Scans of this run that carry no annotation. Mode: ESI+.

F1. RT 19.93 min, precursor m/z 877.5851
* 595.330 18
* 596.333 5
* 667.351 10
* 681.367 6
* 875.570 7
* 877.586 999

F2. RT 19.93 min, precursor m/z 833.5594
* 551.304 17
* 623.325 11
* 833.559 999

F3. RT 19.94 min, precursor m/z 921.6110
* 639.356 18
* 640.359 6
* 711.377 10
* 919.595 6
* 921.611 999

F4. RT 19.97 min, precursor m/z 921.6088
* 639.354 17
* 711.375 8
* 921.611 999

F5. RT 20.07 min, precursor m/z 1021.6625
* 199.133 18
* 215.128 6
* 283.263 13
* 284.267 5
* 307.262 8
* 765.425 14
* 766.426 5
* 833.558 13
* 834.560 5
* 861.515 12
* 862.519 5
* 877.511 11
* 878.516 5
* 955.586 6
* 1019.645 11
* 1021.662 999

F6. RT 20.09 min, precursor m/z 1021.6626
* 199.133 17
* 215.128 6
* 283.264 13
* 284.266 9
* 307.264 8
* 765.424 17
* 766.426 6
* 833.560 13
* 834.561 8
* 861.515 8
* 877.511 7
* 878.515 5
* 955.595 12
* 1019.648 13
* 1021.664 999

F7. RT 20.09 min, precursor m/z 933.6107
* 199.133 8
* 283.263 16
* 284.268 7
* 677.372 6
* 745.506 6
* 931.595 12
* 933.611 999

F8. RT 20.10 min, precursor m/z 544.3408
* 89.059 10
* 133.086 9
* 199.132 8
* 215.128 40
* 259.155 6
* 283.263 61
* 284.265 12
* 309.282 6
* 544.340 999

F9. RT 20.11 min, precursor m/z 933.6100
* 199.133 11
* 283.264 12
* 284.267 9
* 307.265 7
* 677.372 8
* 745.509 6
* 931.595 9
* 933.611 999

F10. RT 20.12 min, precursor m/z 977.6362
* 199.133 18
* 283.264 13
* 284.267 7
* 307.262 12
* 721.396 8
* 789.531 7
* 817.491 7
* 833.486 6
* 911.566 10
* 975.620 12
* 977.636 999

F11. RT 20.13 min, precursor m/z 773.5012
* 226.951 11
* 771.521 22
* 773.500 999

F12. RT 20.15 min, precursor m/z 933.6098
* 199.132 21
* 283.263 8
* 284.267 5
* 307.263 12
* 677.369 8
* 931.596 14
* 933.611 999

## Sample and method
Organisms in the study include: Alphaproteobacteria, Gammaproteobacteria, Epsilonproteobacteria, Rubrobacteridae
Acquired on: maXis
Sample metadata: extract: acetone extract of biomass; method: C18 reversed phase, positive ESI, maXis QToF; material: bacterial cells
Dataset: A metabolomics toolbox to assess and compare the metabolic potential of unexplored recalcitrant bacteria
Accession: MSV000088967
